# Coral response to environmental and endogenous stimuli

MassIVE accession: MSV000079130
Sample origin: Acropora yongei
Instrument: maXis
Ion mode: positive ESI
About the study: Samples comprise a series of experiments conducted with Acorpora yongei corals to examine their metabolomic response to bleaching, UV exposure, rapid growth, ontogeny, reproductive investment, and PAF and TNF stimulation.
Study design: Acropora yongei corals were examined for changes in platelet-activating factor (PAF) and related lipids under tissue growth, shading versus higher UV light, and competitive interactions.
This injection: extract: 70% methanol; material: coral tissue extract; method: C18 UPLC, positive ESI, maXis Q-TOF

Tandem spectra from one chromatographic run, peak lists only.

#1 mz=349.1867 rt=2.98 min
194.9199 / 0.244, 207.8792 / 0.254, 226.8679 / 0.227, 230.9357 / 0.234, 250.8486 / 0.261
270.8800 / 0.230, 273.8511 / 0.261, 283.1785 / 0.234, 290.9066 / 0.251, 349.1873 / 1.000

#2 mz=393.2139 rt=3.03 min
221.9250 / 0.104, 238.8721 / 0.104, 261.8731 / 0.108, 276.8907 / 0.153, 283.8721 / 0.110
317.8398 / 0.099, 333.1743 / 0.118, 336.1998 / 0.097, 362.7138 / 0.121, 393.2089 / 1.000

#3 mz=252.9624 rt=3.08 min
191.9443 / 0.264, 196.9422 / 0.250, 198.9157 / 0.392, 200.9283 / 0.333, 216.9360 / 0.281
217.9322 / 0.219, 218.9388 / 0.299, 223.9306 / 0.222, 234.9517 / 1.000, 236.9464 / 0.684

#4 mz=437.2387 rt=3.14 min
307.1732 / 0.125, 319.8371 / 0.118, 328.1730 / 0.140, 334.2105 / 0.132, 335.0952 / 0.123
337.6502 / 0.147, 346.8709 / 0.123, 364.8777 / 0.121, 395.3539 / 0.138, 437.2350 / 1.000

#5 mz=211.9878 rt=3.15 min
97.9556 / 0.236, 118.9358 / 0.209, 124.9725 / 0.353, 133.9383 / 0.221, 133.9789 / 1.000
142.9856 / 0.503, 152.9501 / 0.227, 170.9622 / 0.242, 191.9444 / 0.212, 201.9451 / 0.206

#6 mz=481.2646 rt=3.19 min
205.0853 / 0.061, 209.0862 / 0.060, 267.7806 / 0.059, 286.1132 / 0.059, 336.8792 / 0.060
351.1638 / 0.063, 353.1432 / 0.067, 395.1483 / 0.076, 396.3558 / 0.059, 481.2650 / 1.000

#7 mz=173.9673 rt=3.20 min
97.9595 / 0.236, 106.9621 / 0.250, 114.9373 / 0.239, 133.9805 / 0.831, 138.9530 / 0.873
142.9866 / 0.451, 143.9848 / 0.243, 156.9606 / 1.000, 157.9611 / 0.334, 163.9626 / 0.243

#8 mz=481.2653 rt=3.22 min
173.0921 / 0.173, 326.8510 / 0.175, 335.7657 / 0.203, 345.1885 / 0.170, 358.8656 / 0.156
402.9080 / 0.164, 419.7139 / 0.151, 465.8149 / 0.178, 473.2173 / 0.189, 481.2635 / 1.000

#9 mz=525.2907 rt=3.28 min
324.8967 / 0.162, 356.3629 / 0.136, 366.7961 / 0.152, 408.7897 / 0.141, 426.7314 / 0.127
428.0233 / 0.127, 437.2086 / 0.148, 444.8108 / 0.143, 505.7831 / 0.125, 525.2877 / 1.000

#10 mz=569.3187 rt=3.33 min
131.0699 / 0.115, 152.9461 / 0.140, 322.8690 / 0.103, 334.9270 / 0.099, 375.1864 / 0.107
400.2234 / 0.125, 463.0075 / 0.111, 495.6068 / 0.103, 502.7031 / 0.119, 569.3142 / 1.000

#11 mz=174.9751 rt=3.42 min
120.9552 / 0.253, 122.9493 / 0.320, 133.9768 / 0.224, 138.9542 / 0.468, 140.9603 / 0.587
150.9555 / 0.279, 156.9643 / 0.718, 158.9709 / 1.000, 168.9668 / 0.301, 174.9760 / 0.654

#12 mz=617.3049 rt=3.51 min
184.0695 / 0.641, 234.1162 / 0.602, 288.1332 / 0.718, 425.7455 / 0.650, 439.7508 / 0.612
468.7775 / 0.660, 488.2368 / 0.680, 498.7807 / 0.680, 529.2885 / 0.602, 608.7880 / 1.000

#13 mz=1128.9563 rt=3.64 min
117.1260 / 0.167, 178.1240 / 0.139, 205.1303 / 1.000, 206.1386 / 0.233, 997.5950 / 0.155
1041.0533 / 0.141, 1124.6746 / 0.172, 1124.9298 / 0.183, 1125.1887 / 0.136, 1126.2035 / 0.153

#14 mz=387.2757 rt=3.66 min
178.1204 / 0.241, 179.1226 / 0.047, 196.1326 / 0.043, 205.1315 / 1.000, 206.1335 / 0.211
223.1417 / 0.081, 274.8979 / 0.037, 316.8472 / 0.051, 332.8638 / 0.039

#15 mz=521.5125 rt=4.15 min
95.0077 / 0.212, 395.4877 / 0.272, 424.4690 / 0.221, 427.8419 / 0.263, 442.4874 / 0.221
451.4923 / 1.000, 480.4912 / 0.558, 498.4908 / 0.618, 498.9973 / 0.278, 507.4918 / 0.612

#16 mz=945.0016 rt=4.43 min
546.3276 / 0.376, 607.1830 / 0.376, 643.2623 / 0.426, 740.7133 / 0.525, 785.5259 / 0.475
795.8452 / 0.515, 798.7842 / 0.495, 830.6448 / 0.386, 838.2103 / 0.435, 944.9901 / 1.000

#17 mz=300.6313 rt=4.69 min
91.0531 / 0.187, 107.0864 / 0.158, 207.0537 / 0.140, 216.1013 / 0.148, 226.1172 / 0.137
230.1271 / 0.191, 235.1281 / 0.214, 244.1319 / 1.000, 253.1384 / 0.511, 262.1441 / 0.363

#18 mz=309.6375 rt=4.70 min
196.0860 / 0.896, 197.0905 / 0.896, 221.1225 / 0.844, 253.1380 / 1.000, 262.1408 / 0.870
264.1488 / 0.883, 269.9167 / 0.857, 270.0947 / 0.857, 284.9161 / 0.909, 290.8897 / 0.987

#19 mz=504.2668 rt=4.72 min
95.0834 / 0.051, 157.0195 / 0.051, 162.0200 / 0.063, 245.0668 / 0.050, 299.1447 / 0.048
418.6670 / 0.059, 461.2288 / 0.055, 486.2515 / 0.087, 495.2579 / 0.061, 504.2640 / 1.000

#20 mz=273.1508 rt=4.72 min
107.0855 / 0.766, 113.9848 / 1.000, 157.0836 / 0.503, 168.0679 / 0.624, 188.1092 / 0.489
195.1062 / 0.575, 204.1402 / 0.496, 231.1412 / 0.873, 235.1263 / 0.830, 253.1362 / 0.972

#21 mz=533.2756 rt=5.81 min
184.0693 / 0.223, 203.1062 / 0.165, 298.9069 / 0.147, 314.1559 / 0.152, 358.8391 / 0.147
437.1376 / 0.155, 451.4883 / 0.185, 477.3433 / 0.160, 488.8078 / 0.162, 533.2754 / 1.000

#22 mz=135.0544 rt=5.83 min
88.9504 / 0.190, 93.0048 / 0.165, 97.9674 / 0.194, 106.9622 / 0.171, 107.0857 / 0.111
116.9344 / 0.197, 120.0736 / 0.213, 121.0904 / 1.000, 122.0860 / 0.171, 124.9727 / 0.168

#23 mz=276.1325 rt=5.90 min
105.0708 / 0.266, 131.0025 / 1.000, 149.0118 / 0.241, 156.0377 / 0.530, 161.0703 / 0.303
166.0871 / 0.261, 191.0218 / 0.518, 241.1136 / 0.211, 253.1089 / 0.416, 271.1208 / 0.234

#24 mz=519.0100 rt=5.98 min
149.0118 / 0.165, 162.0543 / 0.160, 165.1266 / 0.168, 184.0742 / 1.000, 263.2372 / 0.163
429.8698 / 0.181, 450.0096 / 0.173, 480.5098 / 0.163, 488.4824 / 0.173, 517.2850 / 0.178

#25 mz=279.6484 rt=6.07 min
95.0873 / 0.419, 112.9905 / 0.712, 125.0011 / 0.788, 154.9456 / 0.460, 184.0737 / 1.000
208.0039 / 0.606, 228.9786 / 0.429, 244.9207 / 0.379, 255.9013 / 0.409, 262.9292 / 0.707

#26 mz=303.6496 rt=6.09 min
104.1076 / 0.218, 112.9912 / 0.307, 125.0013 / 0.263, 180.9545 / 0.173, 181.0249 / 0.294
184.0743 / 1.000, 192.9583 / 0.221, 213.2391 / 0.168, 240.0992 / 0.337, 265.1039 / 0.241

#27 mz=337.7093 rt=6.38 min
123.1175 / 0.314, 136.9289 / 0.613, 210.9985 / 0.304, 216.0060 / 0.448, 218.9143 / 0.335
228.9827 / 1.000, 267.1102 / 0.304, 268.9544 / 0.340, 270.1568 / 0.309, 276.8877 / 0.526

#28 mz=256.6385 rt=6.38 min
118.9218 / 0.718, 136.9313 / 1.000, 154.9424 / 0.807, 180.9573 / 0.188, 190.9629 / 0.290
200.9256 / 0.185, 211.9722 / 0.188, 232.8543 / 0.188, 237.1189 / 0.290, 249.9946 / 0.180

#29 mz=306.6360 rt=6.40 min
97.1085 / 0.192, 105.0696 / 0.192, 109.1026 / 0.217, 136.9332 / 0.721, 154.9429 / 1.000
192.9625 / 0.462, 216.1991 / 0.293, 244.2109 / 0.208, 246.9881 / 0.304, 271.1260 / 0.206

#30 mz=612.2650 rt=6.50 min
207.9963 / 0.073, 371.2289 / 0.124, 388.9260 / 0.078, 389.2322 / 0.070, 507.2200 / 1.000
507.7254 / 0.079, 508.2209 / 0.208, 509.2306 / 0.082, 525.2292 / 0.837, 526.2318 / 0.223

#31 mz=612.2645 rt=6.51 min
207.9942 / 0.216, 371.2228 / 0.110, 372.2208 / 0.138, 407.3063 / 0.130, 429.3102 / 0.159
507.2184 / 1.000, 508.2211 / 0.198, 509.2210 / 0.224, 525.2277 / 0.682, 527.2327 / 0.117

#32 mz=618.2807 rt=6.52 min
216.9877 / 0.149, 232.2077 / 0.142, 234.9963 / 0.151, 315.2657 / 0.194, 357.1561 / 0.169
476.4743 / 0.158, 513.2349 / 0.510, 514.2281 / 0.151, 531.2452 / 1.000, 532.2476 / 0.156

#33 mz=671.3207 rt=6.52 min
176.9943 / 0.411, 265.0093 / 0.161, 283.0192 / 0.365, 294.9701 / 0.156, 390.3098 / 0.149
491.2536 / 0.285, 525.2258 / 0.244, 557.9717 / 0.154, 567.2049 / 0.174, 671.3147 / 1.000

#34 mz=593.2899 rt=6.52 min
184.0732 / 0.394, 207.9964 / 0.513, 407.3157 / 1.000, 408.3209 / 0.304, 491.2587 / 0.249
509.2616 / 0.988, 525.2202 / 0.342, 536.8008 / 0.214, 590.3853 / 0.238, 591.3835 / 0.275

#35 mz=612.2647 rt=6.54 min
118.1188 / 0.200, 146.9828 / 0.246, 195.1004 / 0.174, 210.9636 / 0.177, 292.2384 / 0.207
333.2795 / 0.216, 371.2216 / 0.439, 407.3623 / 0.233, 507.2267 / 0.695, 525.2305 / 1.000

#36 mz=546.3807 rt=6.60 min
179.1429 / 0.190, 184.0733 / 0.499, 220.9302 / 0.166, 258.1285 / 0.169, 297.1414 / 0.202
397.3511 / 0.190, 444.3155 / 0.276, 459.3105 / 1.000, 460.3172 / 0.475, 546.3755 / 0.312

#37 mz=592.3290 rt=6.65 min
104.1074 / 0.273, 173.0229 / 0.322, 184.0739 / 0.756, 260.0552 / 0.268, 333.2785 / 1.000
407.3164 / 0.861, 420.3088 / 0.368, 505.2990 / 0.444, 509.2549 / 0.278, 590.3802 / 0.405

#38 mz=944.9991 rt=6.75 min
599.8102 / 0.650, 619.2867 / 0.733, 628.3333 / 0.667, 718.3415 / 0.750, 789.7371 / 0.650
790.1006 / 0.633, 793.8643 / 0.950, 824.7129 / 0.633, 840.6144 / 0.616, 945.0013 / 1.000

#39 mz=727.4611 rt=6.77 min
367.2649 / 0.174, 413.2600 / 0.215, 456.8492 / 0.163, 502.8197 / 0.149, 591.7414 / 0.163
614.1021 / 0.201, 632.7256 / 0.163, 693.0185 / 0.153, 712.7886 / 0.149, 727.4613 / 1.000

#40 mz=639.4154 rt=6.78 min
184.0750 / 0.788, 259.1107 / 1.000, 301.1415 / 0.773, 319.9472 / 0.940, 341.1992 / 0.773
371.1693 / 0.697, 490.7898 / 0.864, 582.8911 / 0.864, 596.8015 / 0.712, 635.4669 / 0.728

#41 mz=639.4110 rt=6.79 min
145.0972 / 0.096, 301.1510 / 0.101, 350.1124 / 0.093, 359.2538 / 0.094, 391.1031 / 0.117
410.8885 / 0.096, 487.7917 / 0.087, 507.9243 / 0.089, 579.3121 / 0.094, 639.4105 / 1.000

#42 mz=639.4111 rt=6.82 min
133.0897 / 0.145, 184.1072 / 0.150, 254.0771 / 0.147, 258.0291 / 0.145, 397.2237 / 0.158
433.3222 / 0.147, 471.7854 / 0.166, 540.9957 / 0.161, 602.7969 / 0.166, 639.4028 / 1.000

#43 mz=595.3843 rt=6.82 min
120.0496 / 0.125, 228.1977 / 0.097, 270.3267 / 0.112, 340.3544 / 0.116, 389.3029 / 0.112
425.1706 / 0.103, 457.3344 / 0.136, 466.3072 / 0.121, 509.2801 / 0.128, 595.3836 / 1.000

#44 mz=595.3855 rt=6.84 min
240.0178 / 0.074, 306.1904 / 0.067, 368.8611 / 0.068, 392.8766 / 0.070, 456.8368 / 0.115
473.3214 / 0.071, 491.2752 / 0.078, 509.2597 / 0.081, 524.2639 / 0.090, 595.3843 / 1.000

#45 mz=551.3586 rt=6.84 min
123.1130 / 0.097, 139.1449 / 0.091, 184.0756 / 0.268, 220.9389 / 0.089, 270.3140 / 0.142
362.9035 / 0.086, 381.4191 / 0.102, 442.8152 / 0.092, 489.2922 / 0.136, 551.3596 / 1.000

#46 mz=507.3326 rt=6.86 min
98.1032 / 0.094, 155.0677 / 0.130, 258.9088 / 0.098, 324.8661 / 0.100, 327.6826 / 0.114
348.4016 / 0.142, 364.9420 / 0.108, 371.1730 / 0.106, 372.1514 / 0.100, 507.3315 / 1.000

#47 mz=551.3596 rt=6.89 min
184.0706 / 0.145, 263.2050 / 0.180, 297.1342 / 0.142, 335.1789 / 0.172, 350.9007 / 0.164
406.8284 / 0.142, 406.9288 / 0.172, 411.8616 / 0.188, 464.9545 / 0.172, 551.3549 / 1.000

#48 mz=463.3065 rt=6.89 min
194.9337 / 0.141, 296.0751 / 0.184, 320.8948 / 0.159, 324.8357 / 0.173, 338.1843 / 0.170
342.3952 / 0.143, 398.4861 / 0.143, 405.2404 / 0.203, 461.3097 / 0.192, 463.3036 / 1.000

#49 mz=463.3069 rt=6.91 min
156.0683 / 0.099, 220.9390 / 0.097, 243.0211 / 0.131, 248.1609 / 0.100, 301.1376 / 0.097
312.3274 / 0.105, 337.1614 / 0.162, 447.1436 / 0.100, 461.3127 / 0.095, 463.3034 / 1.000

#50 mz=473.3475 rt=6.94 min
149.0457 / 0.119, 194.0843 / 0.105, 200.9535 / 0.110, 223.0675 / 0.133, 267.1131 / 0.110
305.1627 / 0.119, 367.8601 / 0.121, 414.8354 / 0.177, 451.8689 / 0.170, 473.3491 / 1.000

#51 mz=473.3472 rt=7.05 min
200.0629 / 0.240, 207.0688 / 0.116, 223.0380 / 0.137, 242.9239 / 0.145, 269.1287 / 0.105
296.9351 / 0.124, 337.1710 / 0.105, 349.2639 / 0.109, 443.2755 / 0.120, 473.3430 / 1.000

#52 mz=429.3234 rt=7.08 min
109.1029 / 0.106, 123.0421 / 0.096, 179.1105 / 0.090, 274.8937 / 0.085, 311.2996 / 0.085
330.9109 / 0.100, 351.1295 / 0.074, 385.8544 / 0.076, 413.2475 / 0.074, 429.3214 / 1.000

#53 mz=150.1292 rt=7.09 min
93.0700 / 0.042, 120.0816 / 0.180, 121.0861 / 0.034, 134.0970 / 0.373, 135.1043 / 1.000
136.1075 / 0.158, 150.1283 / 0.090

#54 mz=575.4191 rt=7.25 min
203.1828 / 0.074, 218.9170 / 0.066, 220.9447 / 0.070, 364.1365 / 0.079, 389.3044 / 0.075
467.8210 / 0.087, 488.8210 / 0.066, 506.8486 / 0.060, 511.2130 / 0.067, 575.4136 / 1.000

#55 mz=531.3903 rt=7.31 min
107.9628 / 0.161, 201.1118 / 0.117, 343.1988 / 0.144, 371.8525 / 0.151, 374.8905 / 0.137
399.8542 / 0.137, 418.8137 / 0.110, 424.8386 / 0.117, 454.8739 / 0.120, 531.3904 / 1.000

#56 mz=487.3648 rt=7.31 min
157.0819 / 0.115, 161.0148 / 0.097, 188.9235 / 0.117, 351.0185 / 0.092, 367.1956 / 0.379
368.1889 / 0.112, 379.7925 / 0.107, 391.1746 / 0.094, 426.8304 / 0.110, 487.3602 / 1.000

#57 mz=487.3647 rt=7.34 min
220.1171 / 0.122, 308.8950 / 0.133, 367.1958 / 1.000, 368.1955 / 0.149, 369.1946 / 0.200
403.2819 / 0.176, 471.3444 / 0.138, 471.6512 / 0.116, 485.3159 / 0.116, 487.3596 / 0.951

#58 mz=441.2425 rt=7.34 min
165.0524 / 0.685, 209.0485 / 0.685, 253.1515 / 0.699, 256.0826 / 0.794, 354.8728 / 0.808
393.8552 / 0.658, 396.8626 / 0.658, 397.1601 / 0.822, 398.1840 / 0.658, 419.1227 / 1.000

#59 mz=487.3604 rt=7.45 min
277.1588 / 0.169, 284.9727 / 0.248, 346.0836 / 0.154, 348.7953 / 0.201, 359.1859 / 0.160
370.2188 / 0.163, 405.8532 / 0.213, 485.2018 / 0.179, 485.3621 / 0.169, 487.3578 / 1.000

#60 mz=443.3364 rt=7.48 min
188.9205 / 0.107, 265.9693 / 0.160, 268.8365 / 0.122, 305.1740 / 0.104, 325.8513 / 0.136
344.8925 / 0.111, 364.8240 / 0.117, 369.3692 / 0.117, 384.8663 / 0.113, 443.3336 / 1.000
